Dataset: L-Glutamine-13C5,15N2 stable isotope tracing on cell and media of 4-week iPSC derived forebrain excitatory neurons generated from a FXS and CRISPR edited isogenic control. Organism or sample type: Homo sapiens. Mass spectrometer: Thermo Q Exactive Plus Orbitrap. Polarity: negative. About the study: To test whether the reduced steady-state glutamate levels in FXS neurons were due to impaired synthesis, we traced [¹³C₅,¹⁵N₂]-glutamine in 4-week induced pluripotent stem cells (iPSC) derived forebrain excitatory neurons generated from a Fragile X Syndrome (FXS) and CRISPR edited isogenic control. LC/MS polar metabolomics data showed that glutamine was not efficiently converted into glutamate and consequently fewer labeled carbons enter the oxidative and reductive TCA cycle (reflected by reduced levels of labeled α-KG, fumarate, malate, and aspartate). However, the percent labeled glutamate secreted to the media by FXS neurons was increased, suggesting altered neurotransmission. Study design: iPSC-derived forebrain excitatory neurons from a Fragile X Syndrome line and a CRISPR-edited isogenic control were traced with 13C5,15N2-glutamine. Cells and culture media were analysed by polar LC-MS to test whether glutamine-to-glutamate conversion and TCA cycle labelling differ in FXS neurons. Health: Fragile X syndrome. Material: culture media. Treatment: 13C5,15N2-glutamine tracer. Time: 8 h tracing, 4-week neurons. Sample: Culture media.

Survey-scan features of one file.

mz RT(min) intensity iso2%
83.024 0.28 7.8e6 -
106.040 0.30 3.9e7 -
107.035 0.30 1.6e7 -
83.024 0.40 1.1e7 -
105.045 0.40 3.8e6 -
83.024 0.52 8.6e6 -
107.035 0.54 1.6e7 -
105.045 0.54 3.5e6 -
81.044 0.54 2.1e6 -
99.019 0.54 1.7e6 -
81.044 0.76 2.2e6 -
106.040 0.88 3.4e7 -
106.040 1.00 4.3e7 -
134.071 1.00 1.1e6 -
107.035 1.12 1.8e7 -
99.019 1.12 1.8e6 -
83.024 1.31 7.9e6 -
107.043 1.33 2.4e6 -
94.979 1.38 1.6e6 -
106.040 1.53 4.2e7 -
107.035 1.53 1.7e7 -
105.045 1.53 4.0e6 -
134.035 1.53 3.6e6 -
119.024 1.53 1.0e6 -
83.024 1.55 8.7e6 -
122.035 1.55 3.0e6 -
136.051 1.55 2.9e6 -
106.040 1.74 4.0e7 -
106.040 1.89 2.9e7 -
885.552 1.89 1.4e6 -
838.562 1.89 1.0e6 24
421.227 1.89 8.9e5 -
325.185 1.91 4.9e6 5
473.283 1.91 2.3e6 6
339.200 1.91 1.5e6 -
887.565 1.91 8.7e5 23
311.169 1.92 6.9e6 5
485.283 1.92 4.8e6 6
265.148 1.92 3.8e6 4
297.153 1.93 3.3e6 4
